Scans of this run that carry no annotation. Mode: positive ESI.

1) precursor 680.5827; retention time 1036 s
289.3601	27
356.0958	31
463.4538	28
490.4803	51
491.4293	57
518.5193	41
519.4606	42
661.4874	60
662.5633	100
663.4576	47

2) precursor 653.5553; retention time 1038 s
263.1648	5
264.2556	4
327.1977	4
355.2092	41
356.2238	45
463.3145	35
464.3065	82
491.3573	30
492.3379	100
636.3315	10

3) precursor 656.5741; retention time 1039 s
355.1923	7
383.1653	100
467.4218	61
493.5971	10
494.4130	9
495.4059	10
588.8334	6
596.4966	11
621.6733	8
638.5604	12

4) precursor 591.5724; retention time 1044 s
264.8876	3
282.3490	3
313.2294	6
318.3958	31
335.2108	7
339.0924	2
454.9163	2
556.4490	100
573.4697	17
574.1519	9

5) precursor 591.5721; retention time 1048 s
183.1614	3
313.3687	12
318.3434	47
332.2813	3
334.3644	3
335.3321	9
455.7499	3
556.4328	100
573.4703	12
574.1262	15

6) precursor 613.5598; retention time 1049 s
313.1933	45
314.3226	39
339.1783	30
340.3816	31
355.9901	17
357.1161	21
358.1094	26
578.4715	100
595.4715	13
596.2988	77

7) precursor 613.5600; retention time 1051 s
313.2268	49
314.3223	39
339.1483	43
340.2031	48
355.9794	36
357.1186	35
358.1323	23
452.3968	16
578.4788	100
596.2802	88

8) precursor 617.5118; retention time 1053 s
181.1470	2
305.1850	10
313.1938	28
335.2276	27
339.2979	40
361.2613	100
454.5380	2
455.4769	5
505.3992	2
548.9391	4

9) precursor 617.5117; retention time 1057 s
279.2926	5
305.2362	15
313.2855	20
335.2647	25
339.2047	32
361.1778	100
441.4150	2
454.3914	2
455.4112	7
599.6298	7

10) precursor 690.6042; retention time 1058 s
269.2991	16
287.3534	16
341.3943	40
369.2757	28
390.3527	8
645.3338	19
654.5933	17
655.4999	16
672.4299	47
673.5331	100

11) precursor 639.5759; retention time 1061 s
312.3429	9
327.2621	9
338.2800	5
339.2423	43
340.2756	51
341.2756	5
342.2725	12
604.4805	100
621.4049	9
622.3199	83

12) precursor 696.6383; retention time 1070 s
371.4465	3
397.3423	34
423.2177	43
425.0533	2
551.6285	2
577.5480	66
660.9520	4
661.5135	46
678.6219	4
679.4940	100

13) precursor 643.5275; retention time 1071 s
303.2649	6
305.2180	20
339.1855	41
341.2055	7
359.1782	23
361.1781	100
369.0521	5
370.3452	5
481.3902	6
625.3404	5

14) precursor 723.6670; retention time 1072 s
370.4533	7
423.2102	29
449.3838	14
450.4677	13
576.4753	8
603.5537	13
604.4704	15
660.5797	83
678.6196	100
706.2643	8

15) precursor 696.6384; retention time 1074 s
311.3179	20
339.2650	3
370.2721	2
397.2989	44
423.3346	45
425.4207	5
549.2864	3
577.3931	82
661.6083	61
679.5629	100

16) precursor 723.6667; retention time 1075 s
423.2726	36
424.3302	12
449.3558	10
450.3873	8
603.5234	23
604.3967	18
660.4739	99
677.8339	8
678.6290	100
705.6343	14

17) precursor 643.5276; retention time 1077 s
303.2651	7
305.1409	17
337.2872	5
339.2174	44
341.1928	7
359.2763	33
361.1860	100
363.2124	4
578.6358	5
625.4526	5

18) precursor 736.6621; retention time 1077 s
437.4250	73
439.4158	62
463.2470	100
465.3180	57
575.3956	41
577.3956	12
591.4487	14
592.4722	11
603.4204	19
719.4107	33

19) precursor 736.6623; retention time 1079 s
437.2642	100
439.3819	55
462.9006	20
463.4692	88
465.3213	56
575.4790	56
577.4772	42
592.4178	20
603.5799	42
719.5685	33

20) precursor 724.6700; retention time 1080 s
425.3317	69
451.2495	100
453.3833	20
577.4907	94
617.5009	30
660.5745	20
661.6271	44
678.6921	30
679.6646	52
707.5025	14

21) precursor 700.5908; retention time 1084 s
293.3136	5
331.2898	25
355.3520	9
370.4510	20
385.2258	4
392.1956	100
443.4329	3
564.8319	3
642.5372	7
664.4599	4

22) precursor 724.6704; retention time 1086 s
339.3851	9
425.3737	57
437.3925	12
451.2973	100
453.4635	20
479.4759	10
577.4326	64
617.4766	16
661.5684	31
679.4463	53

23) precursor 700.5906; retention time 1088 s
331.2935	12
332.2446	5
369.3495	4
370.2084	14
392.3418	100
444.3622	4
586.3711	5
632.0595	3
642.0045	3
664.6995	4

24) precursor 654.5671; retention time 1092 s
327.2186	3
355.2056	42
383.2921	2
437.2783	5
465.3028	92
465.8433	2
492.7322	2
493.3366	100
637.3133	15

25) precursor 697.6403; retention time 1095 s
311.3112	14
312.2584	10
372.4025	6
397.1573	4
398.3656	11
423.1343	6
424.2982	15
578.5699	24
662.6012	54
680.4977	100

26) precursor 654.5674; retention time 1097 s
327.2269	3
355.2126	37
383.2417	3
437.2699	5
465.3082	88
492.7596	1
493.3618	100
637.3462	17

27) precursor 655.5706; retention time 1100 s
327.1934	3
355.2174	35
356.2249	27
438.2607	4
465.3567	50
466.3642	87
493.3141	44
494.3529	100
637.3857	5
638.3613	19

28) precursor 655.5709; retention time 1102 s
327.2137	3
355.2193	34
356.2296	27
438.2656	4
465.3654	54
466.3467	81
493.3235	55
494.3505	100
637.3972	5
638.3301	21

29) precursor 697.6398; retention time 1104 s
397.2707	11
398.2183	5
423.3026	7
424.3942	12
553.4747	4
578.3992	15
629.8787	4
662.5740	58
679.6547	8
680.5977	100

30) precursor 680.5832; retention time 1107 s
263.2045	10
383.2162	83
409.3381	5
437.2898	8
463.2869	97
491.3411	24
519.3292	100
661.5676	9
662.6411	6
663.3988	10

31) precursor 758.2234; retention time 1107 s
221.0581	4
248.9467	4
264.9856	6
281.0023	100
340.9748	19
355.0135	9
414.9562	8
428.9381	26
502.8627	36
740.4614	10

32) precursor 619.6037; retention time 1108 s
332.3876	48
363.3073	5
482.5713	5
527.5551	3
545.4406	4
574.2014	4
584.4791	100
600.6317	4
601.5059	41
602.3466	4

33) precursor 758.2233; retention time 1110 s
248.9639	5
264.9469	6
281.0233	100
298.7664	5
340.9470	17
355.0015	8
414.9472	7
428.9595	25
502.8339	39
740.4137	7

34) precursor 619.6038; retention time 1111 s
265.1708	10
271.2758	3
332.3727	71
346.3907	5
482.8892	8
527.5413	5
550.8964	9
584.4810	100
601.5008	24
602.1862	10

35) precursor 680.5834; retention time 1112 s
245.2495	2
263.1776	7
383.2153	87
409.2909	4
437.2678	7
463.3061	96
491.3391	27
519.3264	100
662.8650	6
663.4691	9

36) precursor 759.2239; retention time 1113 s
264.9956	7
281.0085	100
282.0064	29
340.9559	16
354.9797	8
428.9541	26
429.9864	11
502.7718	31
503.7431	21
741.4131	8

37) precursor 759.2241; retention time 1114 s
281.0027	100
282.0032	30
340.9605	17
341.9648	7
354.9914	9
428.9366	23
429.9229	13
502.8847	35
503.8813	18
741.4670	9

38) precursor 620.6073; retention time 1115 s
332.2574	26
333.3691	42
364.2671	9
484.0010	10
484.9615	11
552.6677	9
585.5013	100
602.2687	13
603.1462	16
603.6625	20

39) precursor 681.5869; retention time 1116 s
383.2343	52
384.2408	58
410.2268	5
463.3262	44
464.2826	86
491.3459	8
492.3458	25
519.3127	27
520.3485	100
664.3551	13

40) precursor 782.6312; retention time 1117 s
201.1233	14
285.1371	14
311.1630	16
437.2893	62
461.2961	67
463.2917	100
485.3598	13
487.3028	16
621.4010	59
765.4853	97

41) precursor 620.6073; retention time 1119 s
280.2244	8
323.3741	10
332.3388	30
333.3264	23
483.8802	5
551.8508	15
552.7596	14
585.6248	100
602.4435	35
603.3876	47

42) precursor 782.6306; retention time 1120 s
201.0827	14
311.1989	19
437.2791	80
461.2360	60
463.2974	99
487.2617	14
511.2867	14
621.4001	51
747.4756	13
765.4987	100

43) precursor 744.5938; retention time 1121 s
423.3898	15
447.3457	12
449.4311	16
463.3578	20
487.3457	18
583.3510	20
597.6777	14
599.5218	18
709.4987	14
727.4084	100

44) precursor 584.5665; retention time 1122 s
151.1002	17
165.1951	11
179.0488	4
193.2344	5
235.2563	16
253.0523	100
272.1120	6
314.1842	13
316.3716	19
332.3222	12

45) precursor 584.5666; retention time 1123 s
151.1542	9
154.9245	2
179.1478	10
193.0688	3
235.2526	19
253.0646	100
272.1863	4
313.1732	4
314.2504	11
316.3619	16

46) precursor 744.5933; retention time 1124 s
423.4174	11
449.4339	10
463.3325	9
487.3069	11
583.4791	15
597.5624	8
603.6432	9
709.2726	11
726.4186	8
727.4235	100

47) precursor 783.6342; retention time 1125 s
311.1858	22
437.2953	100
438.2903	19
461.2689	43
463.2908	75
464.2929	16
511.2919	16
621.3507	43
765.5225	75
766.5679	23

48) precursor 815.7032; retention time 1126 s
184.0834	100
467.4122	5
475.2971	21
476.4513	6
713.5267	6
731.5391	25
732.5664	15
763.4004	27
764.4243	11
797.4518	26

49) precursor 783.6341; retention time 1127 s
293.1916	13
311.2007	22
437.2815	100
438.2268	21
461.2758	34
463.2914	57
511.2899	17
621.4036	35
765.5200	60
766.4924	26

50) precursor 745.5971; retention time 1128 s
197.0841	42
423.3599	35
463.5386	20
489.3466	33
583.5325	18
584.5078	37
676.5913	23
709.4734	18
727.5227	89
728.5317	100

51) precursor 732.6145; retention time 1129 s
261.1756	5
317.1958	4
435.3219	11
437.2912	29
461.2752	25
463.2989	26
465.2876	3
571.4072	58
697.4812	14
715.4822	100

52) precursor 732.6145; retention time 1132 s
261.1464	6
317.2062	4
435.2630	9
437.2998	31
461.3021	25
463.3085	27
465.3042	3
571.3764	63
697.4477	16
715.4157	100

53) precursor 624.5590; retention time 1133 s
245.1310	2
263.2542	5
327.0913	35
332.3232	4
354.2475	11
368.7278	2
462.7478	3
463.2937	100
606.5980	5
607.4031	5

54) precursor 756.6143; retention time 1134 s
269.2335	3
285.1804	4
293.1804	14
311.1768	22
411.3012	100
435.2888	3
437.2816	7
511.2897	17
595.3947	16
739.4181	25

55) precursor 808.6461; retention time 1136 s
201.0889	4
293.1815	10
311.2064	12
463.3039	100
487.2664	9
511.3048	12
573.3978	3
647.4364	19
773.6611	3
791.5170	35

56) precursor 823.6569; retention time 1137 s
505.3487	19
523.5251	18
531.5493	19
532.3917	13
549.4412	40
551.4891	15
577.4790	33
764.5211	100
787.5858	11
805.4818	13

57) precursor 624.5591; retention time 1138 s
263.2565	6
327.1793	38
332.3229	12
342.4189	1
354.3850	12
462.8211	6
463.3294	100
589.4588	4
606.5625	6
607.3849	8

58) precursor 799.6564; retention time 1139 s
225.1341	25
515.4091	37
516.4290	45
518.3782	41
542.4536	100
543.3788	42
623.6169	29
626.5332	41
662.8105	28
780.6290	62

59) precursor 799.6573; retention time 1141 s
516.3710	38
517.4346	42
518.3796	57
541.2077	39
542.4564	100
543.3959	74
626.8453	41
662.6974	43
730.7378	49
780.6764	83

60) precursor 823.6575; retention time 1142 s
505.2401	18
523.4310	29
531.3165	13
541.3464	18
549.4364	69
577.4752	41
754.6599	15
764.4996	100
787.3612	20
805.6005	21

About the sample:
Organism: Mus musculus
Acquired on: LTQ-FT Thermo Scientific
Genotype: wild type
Material: hepatocyte lipid droplets
Treatment: fed normal chow diet
Method: phospholipid positive mode LC-MS, FT-ICR
Dataset: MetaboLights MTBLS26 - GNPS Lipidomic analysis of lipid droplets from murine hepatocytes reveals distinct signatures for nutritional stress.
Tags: murine
